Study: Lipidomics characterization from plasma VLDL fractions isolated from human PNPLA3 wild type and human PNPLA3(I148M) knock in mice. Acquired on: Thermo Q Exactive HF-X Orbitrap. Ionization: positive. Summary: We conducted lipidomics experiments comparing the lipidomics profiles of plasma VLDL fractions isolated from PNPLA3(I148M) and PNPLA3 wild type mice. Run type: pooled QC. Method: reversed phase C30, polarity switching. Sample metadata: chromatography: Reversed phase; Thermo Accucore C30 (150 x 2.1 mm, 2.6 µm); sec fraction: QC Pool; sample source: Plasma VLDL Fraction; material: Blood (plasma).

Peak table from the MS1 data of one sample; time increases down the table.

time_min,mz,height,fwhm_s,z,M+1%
24.52,257.124,4.6e5,353,-,-
24.52,685.435,2.5e5,18,-,-
24.52,308.243,2.0e5,6,-,-
24.52,1105.191,2.0e5,6,-,-
24.53,617.634,2.1e5,36,-,-
24.53,995.073,2.0e5,30,-,-
24.54,339.138,5.2e5,149,-,-
24.54,240.180,2.0e5,6,-,-
24.54,339.177,1.9e5,22,-,-
24.55,1035.076,1.9e5,6,-,-
24.55,869.915,1.8e5,8,-,-
24.56,1085.076,2.0e5,15,-,-
24.56,729.759,1.8e5,12,-,-
24.57,954.005,2.5e5,42,-,-
24.57,294.938,1.8e5,14,-,-
24.57,232.154,2.2e5,31,-,-
24.57,1124.138,2.0e5,14,-,-
24.57,248.124,1.8e5,10,-,-
24.58,1098.087,5.3e5,185,-,-
24.58,280.176,2.4e5,94,-,-
24.58,771.671,2.1e5,7,-,-
24.58,384.347,1.9e5,6,-,-
24.59,746.674,3.1e5,5,1,62
24.60,970.000,2.9e5,64,-,-
24.60,1128.122,2.2e5,7,-,-
24.60,265.127,2.1e5,39,-,-
24.60,740.577,1.9e5,5,-,-
24.61,955.951,2.0e5,17,-,-
24.61,914.940,1.9e5,5,-,-
24.61,227.100,3.3e5,141,-,-
24.61,746.663,3.0e5,26,-,-
24.61,791.689,2.3e5,80,-,-
24.61,240.108,2.1e5,41,-,-
24.62,419.314,2.1e5,21,-,-
24.62,241.069,2.0e5,6,-,-
24.62,279.157,1.9e5,11,-,-
24.63,344.176,2.7e5,69,-,-
24.63,1038.097,2.2e5,18,-,-
24.63,240.170,2.2e5,7,-,-
24.63,685.435,2.1e5,28,-,-
24.63,266.147,2.0e5,17,-,-
24.63,522.508,1.9e5,6,-,-
24.63,261.196,1.8e5,7,-,-
24.64,984.987,1.9e5,8,-,-
24.64,556.441,1.8e5,11,-,-
24.64,266.172,3.0e5,136,-,-
24.65,938.010,5.4e5,147,-,-
24.65,577.512,1.9e5,2,-,-
24.65,251.125,1.9e5,7,-,-
24.65,313.143,1.8e5,9,-,-
24.65,999.032,1.8e5,4,-,-
24.66,287.146,2.3e5,55,-,-
24.66,341.111,2.1e5,8,-,-
24.66,719.650,1.8e5,13,-,-
24.67,365.135,2.1e5,38,-,-
24.67,311.182,1.8e5,4,-,-
24.68,313.161,2.2e5,44,-,-
24.68,885.907,2.2e5,15,-,-
24.68,1066.128,2.1e5,6,-,-
24.68,252.181,1.9e5,8,-,-
24.68,325.198,2.1e5,37,-,-
24.68,307.249,2.0e5,7,-,-
24.69,751.517,4.6e5,148,-,-
24.69,1007.045,2.3e5,28,1,84
24.69,659.601,2.2e5,2,-,-
24.69,204.159,2.1e5,11,-,-
24.69,212.158,2.0e5,27,-,-
24.70,771.671,2.1e5,14,-,-
24.70,249.155,2.1e5,12,-,-
24.70,743.677,2.0e5,7,-,-
24.70,806.814,2.0e5,20,-,-
24.70,1065.123,2.0e5,17,-,-
24.70,639.630,2.0e5,8,-,-
24.70,279.143,1.8e5,8,-,-
24.71,675.658,2.1e5,14,-,-
24.72,421.351,2.2e5,10,-,-
24.72,240.145,2.1e5,11,-,-
24.72,979.013,2.0e5,3,-,-
24.72,1105.190,1.9e5,11,-,-
24.72,204.124,1.8e5,15,-,-
24.72,554.532,2.2e5,9,-,-
24.72,857.878,1.9e5,13,-,-
24.72,329.193,1.9e5,18,-,-
24.72,431.384,1.8e5,15,-,-
24.73,215.175,2.3e5,8,-,-
24.73,378.357,2.0e5,13,-,-
24.73,758.221,2.0e5,10,-,-
24.74,617.634,2.1e5,2,-,-
24.74,227.186,2.0e5,6,-,-
24.74,1112.104,2.0e5,8,-,-
24.75,1044.029,2.8e5,43,-,-
24.75,406.292,2.3e5,39,-,-
24.75,337.234,2.1e5,30,-,-
24.75,320.256,1.9e5,2,-,-
24.75,243.156,1.8e5,11,-,-
24.75,1085.075,1.8e5,7,-,-
24.75,549.481,2.4e5,50,-,-
24.75,437.193,2.3e5,30,-,-
24.75,592.567,2.1e5,13,-,-
24.75,308.243,2.0e5,16,-,-
24.75,286.237,1.9e5,10,-,-
24.75,345.188,1.9e5,31,-,-
24.75,248.112,1.9e5,22,-,-
24.75,297.167,1.8e5,10,-,-
24.75,255.218,1.8e5,20,-,-
24.76,233.078,3.4e5,158,-,-
24.76,746.676,2.9e5,8,-,-
24.76,1128.124,2.1e5,7,-,-
24.77,1057.045,2.1e5,6,-,-
24.77,787.690,2.1e5,7,-,-
24.77,212.175,1.9e5,6,-,-
24.77,408.332,1.8e5,7,-,-
24.78,1028.010,2.6e5,107,-,-
24.78,1038.098,2.4e5,10,-,-
24.78,989.862,1.9e5,11,-,-
24.78,950.983,1.8e5,9,-,-
24.78,658.510,1.8e5,9,-,-
24.79,705.638,5.3e5,103,-,-
24.79,213.086,2.0e5,21,-,-
24.80,760.665,5.9e5,137,-,-
24.80,942.970,2.0e5,6,-,-
24.80,222.134,2.0e5,10,-,-
24.80,432.238,1.9e5,29,-,-
24.80,1026.062,1.9e5,10,-,-
24.81,350.266,4.0e5,144,-,-
24.81,1037.091,3.0e5,47,-,-
24.81,313.143,2.0e5,6,-,-
24.81,268.140,1.8e5,3,-,-
24.82,617.634,2.0e5,30,-,-
24.82,210.085,1.9e5,8,-,-
24.82,494.477,2.2e5,23,-,-
24.82,668.617,1.9e5,8,-,-
24.83,556.442,2.1e5,8,-,-
24.83,1066.128,2.0e5,6,-,-
24.83,309.203,1.9e5,11,-,-
24.84,717.613,2.4e5,59,-,-
24.84,294.939,2.4e5,14,-,-
24.86,841.884,2.2e5,25,-,-
24.86,202.143,2.1e5,16,-,-
24.86,1023.042,2.0e5,4,-,-
24.86,323.182,1.9e5,20,-,-
24.86,982.036,2.8e5,149,-,-
24.86,925.975,2.1e5,20,-,-
24.86,221.176,2.1e5,19,-,-
24.86,885.906,2.1e5,8,-,-
24.87,759.673,4.7e5,28,-,-
24.87,546.285,4.3e5,150,-,-
24.87,746.661,2.6e5,3,-,-
24.87,204.159,2.0e5,11,-,-
24.87,329.193,1.9e5,5,-,-
24.88,813.853,2.6e5,23,-,-
24.88,1105.192,2.3e5,12,-,-
24.88,658.510,1.9e5,4,-,-
24.88,1072.942,1.8e5,3,-,-
24.89,740.577,1.9e5,10,-,-
24.89,540.447,1.9e5,16,-,-
24.90,1128.123,2.2e5,16,-,-
24.90,939.011,1.8e5,9,-,-
24.90,834.846,1.8e5,3,-,-
24.90,207.149,1.8e5,9,-,-
24.91,705.693,2.1e5,22,-,-
24.91,719.649,2.1e5,7,-,-
24.92,1068.077,3.3e5,174,-,-
24.92,551.240,2.6e5,145,-,-
24.92,979.014,2.2e5,9,-,-
24.92,214.180,2.0e5,5,-,-
24.94,1097.112,2.3e5,11,-,-
24.94,984.987,2.1e5,8,-,-
24.94,309.130,1.9e5,17,-,-
24.95,202.143,2.6e5,24,-,-
24.95,219.145,2.5e5,43,-,-
24.95,675.658,2.1e5,8,-,-
24.95,475.393,1.8e5,2,-,-
24.96,215.079,4.1e5,147,-,-
24.96,998.030,2.7e5,71,-,-
24.96,307.249,2.4e5,38,-,-
24.96,637.624,2.0e5,15,-,-
24.96,995.073,2.0e5,18,-,-
24.97,1007.045,2.5e5,17,-,-
24.97,503.493,2.2e5,18,-,-
24.97,408.332,1.9e5,3,-,-
24.97,771.671,2.0e5,5,-,-
24.97,251.125,1.8e5,4,-,-
24.97,266.196,1.8e5,10,-,-
24.98,748.524,2.7e5,84,-,-
24.98,1063.107,1.9e5,6,-,-
24.98,971.001,1.8e5,8,-,-
24.99,345.188,1.9e5,8,-,-
25.00,276.106,4.0e5,147,-,-
25.00,272.154,3.7e5,30,-,-
25.00,443.183,3.6e5,135,-,-
25.00,679.634,2.6e5,95,-,-
25.00,592.567,2.3e5,15,-,-
25.00,967.043,2.0e5,7,-,-
25.00,1071.059,5.2e5,189,-,-
25.00,240.170,2.4e5,16,-,-
25.00,542.426,2.1e5,8,-,-
25.00,286.237,1.9e5,15,-,-
25.00,329.193,1.9e5,7,-,-
25.00,1069.081,1.9e5,4,-,-
25.00,279.144,1.9e5,15,-,-
25.00,311.182,1.8e5,6,-,-
25.01,787.689,2.3e5,4,-,-
25.01,1057.044,2.1e5,8,-,-
25.02,1014.997,2.7e5,46,-,-
25.02,248.187,1.9e5,16,-,-
25.03,1008.049,2.4e5,7,-,-
25.03,791.689,2.0e5,5,-,-
25.03,266.147,2.0e5,9,-,-
25.04,719.649,2.3e5,13,-,-
25.04,1105.191,2.0e5,7,-,-
25.04,409.198,2.1e5,36,-,-
25.04,295.212,1.9e5,17,-,-
25.05,757.692,2.5e5,47,-,-
25.05,668.617,2.5e5,3,-,-
25.05,522.508,2.0e5,7,-,-
25.05,686.655,1.8e5,17,-,-
25.05,577.512,1.8e5,8,-,-
25.05,365.192,1.8e5,12,-,-
25.06,374.302,4.1e5,144,-,-
25.06,510.404,2.4e5,15,-,-
25.07,729.658,4.3e5,152,-,-
25.07,746.667,2.9e5,18,-,-
25.07,910.980,2.0e5,6,-,-
25.07,885.908,1.9e5,5,-,-
25.07,813.853,1.9e5,12,-,-
25.08,649.631,2.8e5,53,-,-
25.08,430.364,2.2e5,31,-,-
25.08,1085.076,2.2e5,4,-,-
25.08,939.011,1.9e5,15,-,-
25.08,1078.164,2.8e5,37,-,-
25.08,869.916,2.1e5,7,-,-
25.08,658.510,2.0e5,6,-,-
25.09,722.588,4.4e5,53,-,-
25.09,249.155,2.1e5,5,-,-
25.09,232.154,2.0e5,12,-,-
25.10,739.572,3.5e5,127,-,-
25.10,743.677,1.9e5,7,-,-
25.10,311.255,1.9e5,8,-,-
25.10,547.288,1.9e5,7,-,-
25.11,297.167,2.1e5,14,-,-
25.11,337.160,2.2e5,43,-,-
25.11,556.442,2.1e5,15,-,-
25.11,263.081,1.9e5,10,-,-
25.11,335.219,1.8e5,5,-,-
25.11,1026.065,1.8e5,6,-,-
25.12,221.101,2.2e5,85,-,-
25.12,432.280,2.0e5,10,-,-
25.12,308.243,1.9e5,10,-,-
25.12,261.242,1.9e5,12,-,-
25.13,778.783,2.4e5,8,-,-
25.13,540.447,2.3e5,19,-,-
25.13,1069.081,2.2e5,14,-,-
25.14,769.691,2.9e5,35,-,-
25.14,751.632,2.0e5,7,-,-
25.15,313.996,2.1e5,45,-,-
25.16,392.313,4.0e5,132,-,-
25.16,219.086,2.3e5,22,-,-
25.16,419.314,2.1e5,8,-,-
25.16,758.221,2.0e5,27,-,-
25.17,477.478,2.4e5,32,-,-
25.17,806.814,2.3e5,6,-,-
25.17,885.907,2.1e5,8,-,-
25.17,1057.044,1.9e5,9,-,-
25.18,283.080,3.6e5,123,-,-
25.18,378.357,1.8e5,7,-,-
25.18,549.481,1.8e5,8,-,-
25.18,211.133,5.6e5,153,-,-
25.18,413.266,3.2e5,29,-,-
25.18,421.351,2.0e5,10,-,-
25.19,299.109,4.1e5,108,-,-
25.19,686.655,2.0e5,9,-,-
25.20,369.350,4.0e5,5,-,-
25.20,319.284,2.2e5,17,-,-
25.20,240.170,1.9e5,15,-,-
25.21,554.533,2.2e5,16,-,-
25.22,771.671,2.3e5,12,-,-
25.22,475.393,1.9e5,5,-,-
25.22,246.120,1.8e5,12,-,-
25.22,365.135,2.0e5,6,-,-
25.22,743.677,2.0e5,6,-,-
25.22,1007.044,1.9e5,5,-,-
25.23,786.685,5.5e5,128,1,39
25.23,1182.183,2.1e5,3,-,-
25.23,675.658,1.9e5,14,-,-
25.23,589.602,1.9e5,8,-,-
25.23,859.760,1.9e5,15,-,-
25.23,637.624,1.8e5,8,-,-
25.24,765.719,3.0e5,125,-,-
25.24,1014.998,2.4e5,6,-,-
25.24,605.600,2.3e5,28,-,-
25.24,1085.076,2.2e5,8,-,-
25.24,1097.112,2.2e5,12,-,-
25.24,494.477,2.1e5,3,-,-
25.24,967.042,2.1e5,8,-,-
25.25,679.575,6.3e5,120,1,49
25.25,269.064,3.9e5,141,-,-
25.25,709.613,3.8e5,89,-,-
25.25,393.332,3.3e5,46,-,-
25.25,337.104,3.2e5,150,-,-
25.25,283.224,2.6e5,149,-,-
25.25,659.603,2.2e5,21,-,-
25.25,1026.061,2.1e5,4,-,-
25.25,309.130,2.0e5,8,-,-
25.25,408.331,1.9e5,13,-,-
25.25,542.426,1.8e5,9,-,-
25.25,969.999,2.9e5,19,-,-
25.25,388.254,2.4e5,28,-,-
25.25,1183.185,2.2e5,17,-,-
25.25,437.193,2.0e5,15,-,-
25.25,841.884,2.0e5,11,-,-
25.26,212.149,2.2e5,41,-,-
25.27,253.140,4.5e5,152,-,-
25.27,814.714,3.4e5,86,-,-
25.27,279.144,2.3e5,11,-,-
25.27,320.256,1.8e5,4,-,-
25.28,248.045,2.5e5,15,-,-
25.28,432.237,1.8e5,2,-,-
25.29,281.135,5.6e5,295,-,-
25.29,341.111,2.1e5,35,-,-
25.30,277.140,4.8e5,17,-,-
25.30,249.133,2.8e5,9,-,-
25.30,320.146,2.3e5,4,-,-
25.30,373.183,2.0e5,7,-,-
25.31,243.181,6.2e5,14,-,-
25.31,214.130,4.7e5,9,-,-
25.31,341.266,4.5e5,10,-,-
25.31,257.114,3.6e5,6,-,-
25.31,316.172,3.6e5,5,-,-
25.31,333.188,3.4e5,151,-,-
25.31,241.069,3.1e5,10,-,-
25.31,251.125,3.0e5,8,-,-
25.31,248.187,2.7e5,16,-,-
25.31,343.245,2.6e5,7,-,-
25.31,248.112,2.4e5,16,-,-
25.31,369.297,2.4e5,7,-,-
25.31,230.101,2.2e5,3,-,-
25.31,283.070,2.1e5,5,-,-
25.32,231.145,6.2e5,7,-,-
25.32,226.191,5.9e5,8,-,-
25.32,443.334,4.2e5,6,-,-
25.32,330.188,3.0e5,9,-,-
25.32,204.124,2.5e5,4,-,-
25.32,313.116,2.4e5,68,-,-
25.32,210.098,2.1e5,13,-,-
25.32,429.318,2.1e5,6,-,-
25.32,280.139,2.0e5,7,-,-
25.32,556.441,1.8e5,2,-,-
25.33,289.161,6.9e5,7,-,-
25.33,311.144,6.9e5,7,-,-
25.33,399.308,6.5e5,6,-,-
25.33,261.130,5.2e5,9,-,-
25.33,240.108,4.7e5,6,-,-
25.33,281.233,4.6e5,15,-,-
25.33,213.109,3.9e5,143,-,-
25.33,297.122,3.9e5,67,-,-
25.33,244.140,3.9e5,12,-,-
25.33,267.156,3.5e5,10,-,-
25.33,281.159,3.3e5,8,-,-
25.33,297.228,2.8e5,9,-,-
25.33,297.192,2.8e5,6,-,-
25.33,256.140,2.7e5,7,-,-
25.33,307.212,2.4e5,10,-,-
25.33,289.238,2.3e5,5,-,-
25.33,291.254,2.3e5,19,-,-
25.33,257.070,2.2e5,7,-,-
25.33,395.239,2.2e5,7,-,-
25.33,265.140,2.2e5,7,-,-
25.33,208.144,2.0e5,6,-,-
25.33,289.140,1.8e5,3,-,-
25.33,241.095,6.4e5,6,-,-
25.33,415.303,5.7e5,5,-,-
25.33,361.232,5.2e5,6,-,-
25.33,221.101,5.1e5,8,-,-
25.33,260.135,4.8e5,8,-,-
25.33,283.176,4.8e5,10,-,-
25.33,229.166,4.7e5,23,-,-
25.33,255.075,4.2e5,11,-,-
25.33,258.156,3.9e5,7,-,-
25.33,385.292,3.6e5,7,-,-
25.33,207.149,3.5e5,8,-,-
25.33,210.160,3.2e5,9,-,-
25.33,282.117,3.2e5,116,-,-
25.33,309.228,3.1e5,8,-,-
25.33,276.156,3.0e5,13,-,-
25.33,212.176,2.7e5,6,-,-
25.33,457.277,2.7e5,12,-,-
25.33,227.080,2.4e5,3,-,-
25.33,387.210,2.3e5,6,-,-
25.33,339.250,2.3e5,14,-,-
25.33,413.323,2.1e5,6,-,-
25.33,296.171,1.9e5,8,-,-
25.34,295.249,5.0e5,5,-,-
25.34,215.125,4.4e5,145,-,-
25.34,228.145,3.6e5,17,-,-
25.34,324.177,2.9e5,8,-,-
25.34,218.126,2.8e5,7,-,-
25.34,255.145,2.7e5,7,-,-
25.34,291.217,2.6e5,15,-,-
25.34,293.269,2.4e5,30,-,-
